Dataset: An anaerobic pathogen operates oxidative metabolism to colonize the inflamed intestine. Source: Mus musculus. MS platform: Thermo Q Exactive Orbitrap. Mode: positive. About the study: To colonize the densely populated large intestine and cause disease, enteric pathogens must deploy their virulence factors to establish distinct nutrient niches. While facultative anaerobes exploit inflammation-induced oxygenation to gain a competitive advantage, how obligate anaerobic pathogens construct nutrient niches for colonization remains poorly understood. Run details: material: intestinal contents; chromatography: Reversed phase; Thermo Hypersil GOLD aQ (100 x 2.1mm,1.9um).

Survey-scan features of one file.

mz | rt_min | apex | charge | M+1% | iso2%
90.5262 | 15.31 | 7.6e5 | - | - | -
84.0812 | 15.32 | 8.0e6 | - | - | -
74.0964 | 15.36 | 2.2e6 | - | - | -
501.3209 | 15.36 | 1.3e6 | 1 | 34 | 6
90.5262 | 15.39 | 8.2e5 | - | - | -
118.0861 | 15.41 | 2.2e6 | - | - | -
83.0609 | 15.41 | 2.0e6 | 1 | 1 | -
200.2373 | 15.41 | 8.6e5 | 1 | 15 | -
118.0862 | 15.42 | 2.1e6 | - | - | -
364.2116 | 15.43 | 2.7e6 | 1 | 22 | 2
336.1803 | 15.43 | 2.4e6 | 1 | 19 | 1
319.1539 | 15.43 | 1.5e6 | 1 | 18 | 2
118.0861 | 15.44 | 2.3e6 | - | - | -
442.3526 | 15.44 | 8.9e5 | 1 | 25 | 4
488.2755 | 15.46 | 2.1e6 | 1 | 30 | 4
118.0861 | 15.46 | 2.3e6 | - | - | -
533.3334 | 15.47 | 1.0e6 | 1 | 34 | 5
118.0862 | 15.48 | 2.4e6 | - | - | -
74.0964 | 15.48 | 1.9e6 | - | - | -
83.0609 | 15.49 | 1.7e6 | - | - | -
307.1903 | 15.49 | 8.2e5 | 1 | 18 | -
84.0813 | 15.50 | 8.2e6 | - | - | -
306.1825 | 15.50 | 8.2e5 | 1 | 18 | -
84.0812 | 15.50 | 8.0e6 | - | - | -
84.0812 | 15.51 | 8.3e6 | - | - | -
74.0964 | 15.52 | 2.0e6 | - | - | -
84.0812 | 15.53 | 7.8e6 | - | - | -
172.1696 | 15.53 | 1.1e6 | 1 | 10 | -
84.0813 | 15.55 | 7.7e6 | - | - | -
84.0812 | 15.55 | 7.9e6 | 1 | 0 | -
118.0862 | 15.55 | 2.4e6 | - | - | -
74.0964 | 15.57 | 2.1e6 | - | - | -
84.0812 | 15.57 | 8.4e6 | - | - | -
118.0862 | 15.58 | 2.4e6 | - | - | -
357.2786 | 15.58 | 1.3e6 | 1 | 26 | 4
214.2530 | 15.58 | 1.4e6 | 1 | 16 | -
84.0813 | 15.59 | 8.3e6 | - | - | -
118.0862 | 15.59 | 2.3e6 | - | - | -
83.0609 | 15.59 | 1.8e6 | - | - | -
80.0498 | 15.59 | 9.1e5 | - | - | -
90.5262 | 15.60 | 7.7e5 | - | - | -
84.0812 | 15.61 | 8.5e6 | - | - | -
74.0964 | 15.61 | 2.1e6 | - | - | -
83.0609 | 15.63 | 2.1e6 | 1 | 1 | -
360.3107 | 15.64 | 9.9e5 | 1 | 21 | 2
272.2584 | 15.64 | 1.3e6 | 1 | 16 | 2
315.2530 | 15.64 | 8.5e5 | 1 | 19 | -
84.0812 | 15.66 | 8.3e6 | - | - | -
84.0812 | 15.67 | 7.9e6 | - | - | -
74.0964 | 15.67 | 2.3e6 | - | - | -
230.2479 | 15.68 | 1.8e6 | - | - | -
84.0812 | 15.68 | 7.8e6 | - | - | -
74.0964 | 15.69 | 2.3e6 | - | - | -
90.5262 | 15.69 | 8.1e5 | - | - | -
84.0812 | 15.70 | 8.6e6 | 1 | 6 | -
74.0964 | 15.70 | 2.2e6 | - | - | -
83.0609 | 15.70 | 2.0e6 | - | - | -
230.2479 | 15.71 | 7.5e6 | 1 | 15 | 1
118.0862 | 15.71 | 2.3e6 | - | - | -
74.0964 | 15.73 | 2.2e6 | - | - | -
84.0812 | 15.75 | 8.5e6 | - | - | -
90.5262 | 15.79 | 8.4e5 | - | - | -
87.0808 | 15.80 | 8.4e5 | - | - | -
118.0861 | 15.80 | 2.5e6 | - | - | -
92.0372 | 15.80 | 7.4e5 | - | - | -
413.2660 | 15.81 | 2.9e6 | 1 | 26 | -
498.2436 | 15.81 | 9.6e5 | - | - | -
355.2629 | 15.81 | 7.9e5 | - | - | -
373.2735 | 15.82 | 2.2e6 | 1 | 27 | 4
803.5429 | 15.82 | 2.0e6 | 1 | 49 | 17
798.5875 | 15.82 | 1.3e6 | 1 | 55 | 16
888.5204 | 15.82 | 1.1e6 | 1 | 54 | 16
80.0498 | 15.82 | 9.4e5 | - | - | -
826.6188 | 15.82 | 9.3e5 | 1 | 64 | 21
84.0812 | 15.83 | 8.6e6 | - | - | -
118.0861 | 15.83 | 2.6e6 | - | - | -
74.0964 | 15.83 | 2.4e6 | - | - | -
83.0609 | 15.84 | 2.3e6 | - | - | -
74.0964 | 15.85 | 2.4e6 | - | - | -
90.5262 | 15.85 | 7.7e5 | - | - | -
74.0964 | 15.86 | 4.9e6 | 1 | 4 | -
118.0861 | 15.86 | 2.5e6 | - | - | -
84.0812 | 15.86 | 7.5e6 | - | - | -
74.0964 | 15.87 | 3.8e6 | 1 | 6 | -
118.0861 | 15.87 | 2.4e6 | - | - | -
84.0812 | 15.88 | 7.6e6 | - | - | -
74.0964 | 15.88 | 2.4e6 | - | - | -
84.0812 | 15.89 | 7.8e6 | - | - | -
118.0862 | 15.90 | 2.1e6 | - | - | -
83.0609 | 15.91 | 1.8e6 | - | - | -
84.0813 | 15.93 | 7.9e6 | - | - | -
84.0812 | 15.96 | 8.5e6 | - | - | -
406.2952 | 15.96 | 4.7e6 | 1 | 25 | 3
389.2685 | 15.96 | 1.7e6 | 1 | 26 | 3
434.3265 | 15.96 | 9.6e5 | 1 | 29 | 4
90.5262 | 15.96 | 8.1e5 | - | - | -
83.0609 | 15.96 | 2.0e6 | - | - | -
118.0861 | 15.97 | 2.1e6 | - | - | -
74.0964 | 15.98 | 2.2e6 | - | - | -
90.5262 | 15.99 | 8.0e5 | - | - | -
84.0812 | 15.99 | 7.5e6 | - | - | -
84.0812 | 16.00 | 7.8e6 | - | - | -
74.0964 | 16.01 | 2.1e6 | - | - | -
485.3260 | 16.02 | 8.7e5 | 1 | 33 | 5
84.0812 | 16.03 | 8.4e6 | 1 | 0 | -
118.0861 | 16.03 | 2.0e6 | - | - | -
84.0813 | 16.08 | 8.5e6 | - | - | -
74.0964 | 16.08 | 2.1e6 | - | - | -
74.0964 | 16.09 | 2.0e6 | - | - | -
92.0372 | 16.10 | 7.7e5 | - | - | -
84.0812 | 16.10 | 8.5e6 | - | - | -
118.0862 | 16.10 | 2.1e6 | - | - | -
90.5262 | 16.11 | 7.8e5 | - | - | -
84.0812 | 16.12 | 8.5e6 | - | - | -
460.2693 | 16.13 | 8.5e5 | 1 | 28 | 4
83.0609 | 16.15 | 2.1e6 | - | - | -
118.0862 | 16.17 | 2.5e6 | - | - | -
84.0812 | 16.17 | 7.6e6 | - | - | -
74.0964 | 16.18 | 1.7e6 | - | - | -
84.0812 | 16.19 | 7.9e6 | - | - | -
87.0809 | 16.21 | 7.8e5 | - | - | -
84.0813 | 16.22 | 8.3e6 | - | - | -
118.0862 | 16.22 | 2.3e6 | - | - | -
84.0812 | 16.23 | 8.0e6 | - | - | -
302.3054 | 16.23 | 3.1e6 | 1 | 19 | 2
83.0609 | 16.24 | 2.0e6 | 1 | 1 | -
74.0964 | 16.24 | 2.0e6 | - | - | -
90.5262 | 16.26 | 7.5e5 | - | - | -
83.0609 | 16.27 | 2.3e6 | - | - | -
92.0372 | 16.27 | 7.4e5 | - | - | -
90.5262 | 16.28 | 8.1e5 | - | - | -
84.0812 | 16.29 | 8.4e6 | - | - | -
318.3003 | 16.31 | 8.0e5 | 1 | 18 | -
74.0964 | 16.35 | 2.1e6 | - | - | -
84.0812 | 16.37 | 7.7e6 | - | - | -
84.0812 | 16.38 | 8.2e6 | - | - | -
118.0861 | 16.38 | 2.2e6 | - | - | -
118.0862 | 16.38 | 2.1e6 | - | - | -
83.0609 | 16.42 | 1.9e6 | - | - | -
490.3527 | 16.42 | 1.0e6 | 1 | 30 | 6
92.0372 | 16.44 | 8.2e5 | - | - | -
288.2533 | 16.44 | 1.9e6 | 1 | 18 | -
84.0812 | 16.45 | 8.5e6 | 1 | 0 | -
371.3267 | 16.45 | 1.1e6 | 1 | 21 | 3
118.0862 | 16.45 | 2.2e6 | - | - | -
90.5262 | 16.45 | 8.1e5 | - | - | -
118.0862 | 16.46 | 2.1e6 | - | - | -
87.0808 | 16.46 | 8.2e5 | - | - | -
118.0861 | 16.47 | 2.2e6 | - | - | -
84.0812 | 16.48 | 7.5e6 | - | - | -
74.0964 | 16.48 | 2.2e6 | - | - | -
84.0812 | 16.50 | 7.9e6 | - | - | -
84.0812 | 16.51 | 7.3e6 | - | - | -
249.1849 | 16.53 | 1.0e6 | 1 | 17 | -
118.0861 | 16.55 | 2.5e6 | - | - | -
80.0498 | 16.55 | 1.1e6 | - | - | -
83.0608 | 16.55 | 2.3e6 | - | - | -
438.3576 | 16.56 | 6.2e6 | 1 | 28 | 4
785.5922 | 16.57 | 8.4e6 | 1 | 53 | 15
410.3263 | 16.57 | 4.9e6 | 1 | 25 | -
807.5742 | 16.57 | 4.5e6 | 1 | 52 | 14
375.2892 | 16.57 | 2.6e6 | 1 | 24 | 4
892.5517 | 16.57 | 2.0e6 | 1 | 53 | 15
830.6501 | 16.57 | 1.2e6 | 1 | 61 | 18
302.2325 | 16.57 | 1.1e6 | 1 | 19 | -
118.0861 | 16.57 | 2.6e6 | - | - | -
500.2593 | 16.57 | 1.4e6 | 1 | 30 | 5
92.0372 | 16.58 | 8.8e5 | - | - | -
90.5262 | 16.58 | 7.8e5 | - | - | -
436.3421 | 16.59 | 4.9e6 | 1 | 29 | 4
80.0498 | 16.59 | 1.1e6 | - | - | -
330.2637 | 16.59 | 9.8e5 | 1 | 19 | -
373.2736 | 16.59 | 2.1e6 | 1 | 23 | 3
84.0812 | 16.60 | 8.1e6 | - | - | -
74.0964 | 16.60 | 2.7e6 | - | - | -
118.0861 | 16.60 | 2.4e6 | - | - | -
80.0498 | 16.61 | 1.0e6 | - | - | -
74.0964 | 16.61 | 2.6e6 | - | - | -
118.0861 | 16.62 | 2.1e6 | - | - | -
84.0812 | 16.62 | 7.9e6 | - | - | -
84.0813 | 16.63 | 7.5e6 | 1 | 0 | -
84.0812 | 16.64 | 8.2e6 | 1 | 0 | -
84.0812 | 16.65 | 8.0e6 | 1 | 0 | -
84.0812 | 16.66 | 7.8e6 | - | - | -
80.0498 | 16.66 | 1.0e6 | - | - | -
118.0862 | 16.66 | 2.3e6 | - | - | -
74.0964 | 16.67 | 3.0e6 | - | - | -
83.0609 | 16.67 | 1.9e6 | - | - | -
118.0861 | 16.68 | 2.2e6 | - | - | -
83.0609 | 16.69 | 1.5e6 | - | - | -
84.0813 | 16.71 | 7.2e6 | - | - | -
84.0812 | 16.72 | 8.2e6 | - | - | -
74.0964 | 16.73 | 3.4e6 | - | - | -
80.0498 | 16.74 | 1.0e6 | - | - | -
90.5262 | 16.74 | 7.8e5 | - | - | -
84.0813 | 16.74 | 7.2e6 | - | - | -
84.0812 | 16.77 | 8.0e6 | - | - | -
203.1432 | 16.77 | 1.1e6 | - | - | -
83.0609 | 16.77 | 2.0e6 | - | - | -
74.0964 | 16.77 | 3.2e6 | - | - | -
